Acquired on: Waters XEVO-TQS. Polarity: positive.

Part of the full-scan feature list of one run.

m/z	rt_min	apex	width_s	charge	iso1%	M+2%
535.757	5.50	2.9e7	16	-	-	-
612.313	5.52	3.1e7	63	-	-	-
832.242	5.54	2.9e7	17	-	-	-
737.001	5.54	2.8e7	8	-	-	-
736.745	5.54	2.7e7	7	-	-	-
536.077	5.56	2.9e7	41	-	-	-
751.146	5.69	3.2e7	25	-	-	-
750.698	5.69	3.1e7	56	-	-	-
832.370	5.69	2.8e7	9	-	-	-
734.248	5.71	3.1e7	16	-	-	-
408.693	5.71	2.8e7	10	-	-	-
833.778	5.75	2.8e7	14	-	-	-
535.693	5.77	2.9e7	13	-	-	-
832.306	5.79	3.0e7	7	-	-	-
712.486	5.81	3.0e7	11	-	-	-
750.634	5.86	3.0e7	23	-	-	-
737.065	5.86	3.0e7	41	-	-	-
736.873	5.90	2.7e7	8	-	-	-
833.202	5.90	2.7e7	17	-	-	-
734.248	5.92	3.2e7	25	-	-	-
736.809	5.94	2.8e7	13	-	-	-
457.727	5.96	4.1e7	81	-	-	-
686.435	5.96	3.0e7	15	-	-	-
833.906	5.96	2.9e7	17	-	-	-
736.937	5.96	2.9e7	53	-	-	-
362.666	5.96	2.8e7	14	-	-	-
833.458	5.96	2.7e7	18	-	-	-
485.764	6.00	3.0e7	8	-	-	-
832.242	6.02	3.0e7	9	-	-	-
535.693	6.02	2.8e7	5	-	-	-
240.394	6.07	3.1e7	270	-	-	-
535.885	6.13	3.0e7	46	-	-	-
408.693	6.15	3.1e7	26	-	-	-
239.882	6.15	2.9e7	17	-	-	-
535.757	6.15	2.8e7	15	-	-	-
536.077	6.19	3.0e7	18	-	-	-
833.970	6.19	2.6e7	7	-	-	-
737.001	6.23	2.8e7	19	-	-	-
240.010	6.25	3.2e7	63	-	-	-
750.826	6.28	3.0e7	49	-	-	-
751.146	6.28	2.9e7	15	-	-	-
359.594	6.30	3.8e7	33	-	-	-
750.954	6.30	3.0e7	30	-	-	-
535.821	6.32	3.1e7	46	-	-	-
833.202	6.32	2.8e7	11	-	-	-
485.764	6.36	3.3e7	17	-	-	-
536.141	6.42	3.1e7	72	-	-	-
757.419	6.47	2.6e7	7	-	-	-
715.430	6.53	3.0e7	54	-	-	-
832.242	6.53	2.9e7	17	-	-	-
736.937	6.57	3.0e7	23	-	-	-
485.764	6.59	2.8e7	9	-	-	-
736.873	6.61	2.9e7	54	-	-	-
750.954	6.72	3.0e7	6	-	-	-
751.018	6.74	2.7e7	11	-	-	-
715.494	6.80	2.9e7	11	-	-	-
362.666	6.82	3.0e7	42	-	-	-
535.757	6.87	2.9e7	54	-	-	-
737.065	6.87	2.7e7	15	-	-	-
408.693	6.89	2.9e7	18	-	-	-
750.762	6.89	2.8e7	13	-	-	-
832.242	6.91	2.7e7	25	-	-	-
457.727	6.95	3.9e7	66	-	-	-
832.370	6.95	3.1e7	17	-	-	-
760.235	6.95	3.0e7	37	-	-	-
536.205	6.97	2.6e7	8	-	-	-
535.693	6.99	2.9e7	58	-	-	-
239.882	7.01	3.0e7	41	-	-	-
833.906	7.01	2.6e7	19	-	-	-
485.764	7.14	3.3e7	27	-	-	-
359.594	7.16	4.5e7	111	-	-	-
730.152	7.18	3.1e7	10	-	-	-
712.486	7.18	3.0e7	59	-	-	-
737.001	7.18	2.8e7	11	-	-	-
751.018	7.20	3.0e7	24	-	-	-
751.082	7.20	2.8e7	11	-	-	-
750.954	7.22	3.0e7	23	-	-	-
362.666	7.29	2.9e7	21	-	-	-
536.077	7.31	3.1e7	93	-	-	-
831.538	7.35	2.6e7	14	-	-	-
750.890	7.39	2.9e7	21	-	-	-
737.129	7.39	2.8e7	7	-	-	-
750.826	7.41	3.0e7	5	-	-	-
832.370	7.41	2.6e7	8	-	-	-
760.299	7.44	2.7e7	9	-	-	-
686.435	7.48	3.0e7	174	-	-	-
409.461	7.52	3.1e7	19	-	-	-
715.494	7.52	2.9e7	18	-	-	-
832.498	7.54	3.0e7	39	-	-	-
715.430	7.58	3.0e7	54	-	-	-
239.882	7.58	2.7e7	8	-	-	-
408.693	7.62	3.0e7	5	-	-	-
832.370	7.64	2.7e7	22	-	-	-
712.486	7.65	3.3e7	101	-	-	-
331.555	7.67	3.2e7	5	-	-	-
535.757	7.67	2.8e7	7	-	-	-
736.745	7.69	3.1e7	33	-	-	-
751.082	7.69	2.8e7	10	-	-	-
736.873	7.71	3.1e7	37	-	-	-
750.826	7.77	2.7e7	13	-	-	-
485.764	7.81	3.3e7	41	-	-	-
408.693	7.86	2.9e7	16	-	-	-
831.538	7.90	2.8e7	16	-	-	-
409.461	7.94	2.7e7	17	-	-	-
535.757	7.96	2.8e7	18	-	-	-
240.458	7.98	3.0e7	21	-	-	-
737.001	8.04	3.0e7	53	-	-	-
832.370	8.05	2.8e7	9	-	-	-
760.235	8.07	2.8e7	26	-	-	-
487.685	8.11	2.6e7	11	-	-	-
832.498	8.13	2.9e7	24	-	-	-
239.882	8.13	2.9e7	10	-	-	-
832.306	8.15	2.9e7	27	-	-	-
686.499	8.17	2.9e7	34	-	-	-
833.138	8.17	2.7e7	14	-	-	-
736.873	8.19	3.1e7	17	-	-	-
736.937	8.21	2.9e7	71	-	-	-
736.809	8.21	2.7e7	27	-	-	-
831.538	8.21	2.7e7	15	-	-	-
535.821	8.24	3.3e7	82	-	-	-
757.419	8.24	2.7e7	7	-	-	-
536.077	8.26	3.4e7	34	-	-	-
832.242	8.28	2.9e7	35	-	-	-
832.434	8.36	3.3e7	97	-	-	-
737.065	8.38	2.6e7	14	-	-	-
362.666	8.47	2.9e7	54	-	-	-
240.330	8.49	3.4e7	275	-	-	-
612.377	8.49	2.6e7	6	-	-	-
694.564	8.51	2.9e7	16	-	-	-
536.205	8.51	2.7e7	7	-	-	-
487.685	8.51	2.6e7	14	-	-	-
331.555	8.53	3.1e7	11	-	-	-
239.882	8.55	2.9e7	23	-	-	-
736.873	8.57	2.7e7	10	-	-	-
485.764	8.59	3.3e7	19	-	-	-
736.809	8.61	2.9e7	15	-	-	-
362.666	8.64	2.8e7	29	-	-	-
409.461	8.66	2.7e7	19	-	-	-
833.074	8.70	3.4e7	80	-	-	-
535.757	8.72	3.0e7	23	-	-	-
832.306	8.72	2.8e7	18	-	-	-
715.430	8.74	2.9e7	33	-	-	-
832.242	8.78	3.0e7	24	-	-	-
536.077	8.83	2.7e7	8	-	-	-
737.129	8.83	2.7e7	10	-	-	-
736.745	8.85	3.0e7	45	-	-	-
736.937	8.85	2.8e7	35	-	-	-
239.946	8.89	3.3e7	214	-	-	-
737.065	8.89	3.0e7	29	-	-	-
239.882	8.91	2.8e7	16	-	-	-
730.152	9.01	3.3e7	11	-	-	-
487.685	9.04	3.0e7	39	-	-	-
535.885	9.08	3.2e7	186	-	-	-
736.809	9.10	2.9e7	22	-	-	-
736.873	9.12	3.0e7	63	-	-	-
239.882	9.16	2.7e7	13	-	-	-
359.594	9.18	4.0e7	50	-	-	-
485.764	9.18	3.3e7	39	-	-	-
760.299	9.18	2.7e7	8	-	-	-
240.458	9.22	2.7e7	10	-	-	-
832.370	9.23	2.8e7	14	-	-	-
535.693	9.27	2.6e7	10	-	-	-
832.306	9.29	2.8e7	25	-	-	-
757.419	9.31	3.0e7	43	-	-	-
715.494	9.33	2.8e7	8	-	-	-
737.129	9.37	2.6e7	15	-	-	-
831.538	9.39	2.8e7	26	-	-	-
736.809	9.41	2.8e7	5	-	-	-
239.946	9.43	3.0e7	35	-	-	-
760.235	9.46	2.8e7	65	-	-	-
832.434	9.54	2.9e7	35	-	-	-
736.745	9.58	2.8e7	11	-	-	-
485.764	9.63	3.3e7	8	-	-	-
686.499	9.67	2.8e7	6	-	-	-
832.370	9.67	2.7e7	14	-	-	-
515.850	9.67	2.6e7	11	-	-	-
833.842	9.71	2.5e7	16	-	-	-
833.138	9.84	2.6e7	15	-	-	-
536.205	9.94	2.6e7	8	-	-	-
